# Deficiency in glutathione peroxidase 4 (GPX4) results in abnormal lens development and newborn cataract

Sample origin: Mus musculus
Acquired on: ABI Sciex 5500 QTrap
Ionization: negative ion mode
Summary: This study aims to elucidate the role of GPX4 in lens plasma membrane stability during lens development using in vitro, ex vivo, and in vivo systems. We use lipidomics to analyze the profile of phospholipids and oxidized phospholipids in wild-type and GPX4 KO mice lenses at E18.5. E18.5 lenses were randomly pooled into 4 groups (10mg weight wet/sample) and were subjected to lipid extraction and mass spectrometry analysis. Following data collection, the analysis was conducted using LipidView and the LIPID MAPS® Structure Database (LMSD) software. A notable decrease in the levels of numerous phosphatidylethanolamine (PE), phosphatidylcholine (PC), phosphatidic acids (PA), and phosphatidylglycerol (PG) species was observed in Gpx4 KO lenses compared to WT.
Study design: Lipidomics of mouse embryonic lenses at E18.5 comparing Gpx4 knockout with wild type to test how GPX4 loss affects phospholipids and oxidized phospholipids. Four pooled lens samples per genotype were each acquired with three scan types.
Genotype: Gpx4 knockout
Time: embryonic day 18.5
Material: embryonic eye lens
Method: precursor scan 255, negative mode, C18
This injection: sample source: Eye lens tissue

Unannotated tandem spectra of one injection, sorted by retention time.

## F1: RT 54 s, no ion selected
strong (>30%): 322.8 359.0 379.0 386.5 493.9 514.0 575.0

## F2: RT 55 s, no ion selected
strong (>30%): 323.2 386.5 404.8 427.0

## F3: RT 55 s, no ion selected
strong (>30%): 322.0 412.3 428.5 464.4 553.9
medium (5-30%): 418.5

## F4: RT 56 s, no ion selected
strong (>30%): 338.5 359.2 406.6 424.3 535.0
medium (5-30%): 478.0 541.8

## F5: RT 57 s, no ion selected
strong (>30%): 319.1 371.4 399.6 424.7 446.2 461.6
medium (5-30%): 358.7 511.2

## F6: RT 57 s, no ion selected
strong (>30%): 323.3 377.2 386.0 405.2 428.0 489.0 535.0
medium (5-30%): 437.0 464.3 474.7

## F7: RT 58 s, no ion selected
strong (>30%): 339.6 513.3 573.0

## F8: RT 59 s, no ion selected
strong (>30%): 358.9 398.3 456.8
medium (5-30%): 335.5 405.0 427.2

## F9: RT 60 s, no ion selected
strong (>30%): 359.0 367.2 423.4
medium (5-30%): 302.6 320.6 325.2 354.7 502.8 976.7

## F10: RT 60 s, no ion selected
strong (>30%): 338.9 358.5
medium (5-30%): 303.8 427.2 468.0 470.0

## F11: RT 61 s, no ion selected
strong (>30%): 302.5 339.0 435.9

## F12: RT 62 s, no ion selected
strong (>30%): 322.3 358.7 379.0 533.4 573.9

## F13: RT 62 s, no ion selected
strong (>30%): 383.0 501.7
medium (5-30%): 314.0 322.2 358.5 362.8 370.0 377.0 400.5

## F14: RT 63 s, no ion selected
strong (>30%): 322.0 404.0 458.3

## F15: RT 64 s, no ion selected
strong (>30%): 359.1 372.0
medium (5-30%): 338.2 398.2 406.0 694.2

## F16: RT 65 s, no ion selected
strong (>30%): 302.8 339.2 359.5 373.8 391.0 419.0 433.0 610.0
medium (5-30%): 379.7

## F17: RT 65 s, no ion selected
strong (>30%): 354.7 402.6 528.3
medium (5-30%): 497.3

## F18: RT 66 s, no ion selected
strong (>30%): 302.8 365.1 484.8
medium (5-30%): 358.6 383.4 419.6 455.0 605.4

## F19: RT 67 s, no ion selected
strong (>30%): 340.6 358.8
medium (5-30%): 487.2

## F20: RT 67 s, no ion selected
strong (>30%): 301.7 405.4 419.0 422.0 491.3

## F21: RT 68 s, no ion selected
strong (>30%): 324.0 358.9 399.3 423.2
medium (5-30%): 314.7 342.9 449.4

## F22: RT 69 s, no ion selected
strong (>30%): 358.8 426.4 442.7

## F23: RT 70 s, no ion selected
strong (>30%): 302.0 359.0 397.4
medium (5-30%): 319.6 402.8 448.7

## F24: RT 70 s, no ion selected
strong (>30%): 303.5 339.3 359.2 413.7 433.5 531.8 653.4
medium (5-30%): 350.5

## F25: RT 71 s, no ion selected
strong (>30%): 339.5 382.0 404.1
medium (5-30%): 303.3 334.7

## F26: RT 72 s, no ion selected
strong (>30%): 358.8 387.4 400.5 469.4

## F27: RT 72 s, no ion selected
strong (>30%): 339.7 367.1 378.9 389.2
medium (5-30%): 334.5

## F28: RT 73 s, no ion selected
strong (>30%): 338.6 363.1 407.0 579.2
medium (5-30%): 418.2 532.3

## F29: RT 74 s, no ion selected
strong (>30%): 322.6 361.4 374.7 386.0 397.6
medium (5-30%): 402.0 523.5

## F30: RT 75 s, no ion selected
strong (>30%): 302.4 319.6 379.2 408.6 418.2 425.4 464.5 532.7 582.0
medium (5-30%): 367.5 502.5

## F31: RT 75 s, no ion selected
strong (>30%): 314.8 397.2

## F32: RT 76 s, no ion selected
strong (>30%): 338.9 399.0 422.0
medium (5-30%): 315.4 426.8

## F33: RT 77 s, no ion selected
strong (>30%): 327.0 361.0 379.1 429.0
medium (5-30%): 403.2 442.0 450.7

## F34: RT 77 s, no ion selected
strong (>30%): 321.6 368.7 376.6 404.5
medium (5-30%): 474.5 490.6 708.4

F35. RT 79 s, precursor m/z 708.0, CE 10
strong (>30%): 358.5 411.9 430.0 431.9 440.0 503.9 519.9 544.0 604.0 647.9 687.9 707.9
medium (5-30%): 360.0 396.0 430.9 453.9 459.9 511.7 535.9 607.8 628.0 689.8

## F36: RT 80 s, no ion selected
strong (>30%): 358.8
medium (5-30%): 317.7 382.5 402.2 497.0
weak (<5%): 328.0

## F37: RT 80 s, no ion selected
strong (>30%): 316.5 341.2 359.1 387.4 419.0 584.0
medium (5-30%): 301.5 403.4 432.0 487.5

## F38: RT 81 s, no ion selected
strong (>30%): 470.2 530.8
medium (5-30%): 317.5 436.8 443.8 491.4

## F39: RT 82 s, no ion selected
strong (>30%): 300.7 319.6 358.9 396.5 419.1
medium (5-30%): 445.2 476.5

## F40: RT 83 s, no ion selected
strong (>30%): 322.7 358.8 485.1
medium (5-30%): 314.5 380.0 456.4 462.5 468.0

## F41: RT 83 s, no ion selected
strong (>30%): 301.3 431.3 443.4 882.5
medium (5-30%): 321.2 339.2 388.9 399.1 470.2

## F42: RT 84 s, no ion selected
strong (>30%): 302.6 339.6 381.2 443.1 487.7 619.5
medium (5-30%): 422.6 520.2 534.5 554.8

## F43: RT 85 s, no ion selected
strong (>30%): 322.9 359.0 418.5
medium (5-30%): 363.7 513.1

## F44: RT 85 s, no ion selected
strong (>30%): 320.8 342.0 358.6 398.8 541.0
medium (5-30%): 301.6 430.6 470.0 488.5

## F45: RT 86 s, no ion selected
strong (>30%): 341.0 378.7 518.6

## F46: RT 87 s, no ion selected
strong (>30%): 358.8 378.8

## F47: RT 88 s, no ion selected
strong (>30%): 320.0 358.5

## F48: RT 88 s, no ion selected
strong (>30%): 367.0 465.7

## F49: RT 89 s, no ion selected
strong (>30%): 339.7 380.0

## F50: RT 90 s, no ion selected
strong (>30%): 357.7

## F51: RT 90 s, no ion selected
strong (>30%): 301.1

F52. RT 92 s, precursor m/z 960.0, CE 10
strong (>30%): 268.8 349.0 388.9 502.5 504.5 512.6 560.5 562.5 570.6 582.6 600.8 775.9
medium (5-30%): 328.8 454.6 513.9 556.4 556.6 562.8 572.5 590.4 902.1

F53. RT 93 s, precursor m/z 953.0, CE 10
strong (>30%): 231.1 442.6 494.9 562.5 574.9 644.9
medium (5-30%): 395.0 500.5 502.5 512.9 562.9 663.9 696.8 697.8 737.0 770.8 804.8 952.9

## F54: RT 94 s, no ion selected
strong (>30%): 322.8 342.6 360.5 400.6

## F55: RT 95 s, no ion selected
strong (>30%): 318.2 340.8
medium (5-30%): 900.5

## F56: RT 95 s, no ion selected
strong (>30%): 390.7 965.5

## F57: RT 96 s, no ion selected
strong (>30%): 344.9 359.5 428.4
medium (5-30%): 302.0

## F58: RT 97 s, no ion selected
strong (>30%): 392.4 693.0

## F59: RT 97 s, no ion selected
strong (>30%): 301.4 404.3

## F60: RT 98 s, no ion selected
strong (>30%): 301.7 313.2 319.2 429.0
medium (5-30%): 395.5

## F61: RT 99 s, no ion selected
strong (>30%): 406.6 419.1
medium (5-30%): 343.5 358.0

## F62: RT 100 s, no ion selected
strong (>30%): 334.0 340.6 364.0 383.7 470.4
medium (5-30%): 358.5 378.5 463.4

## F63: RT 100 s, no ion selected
strong (>30%): 355.3 360.2 370.7
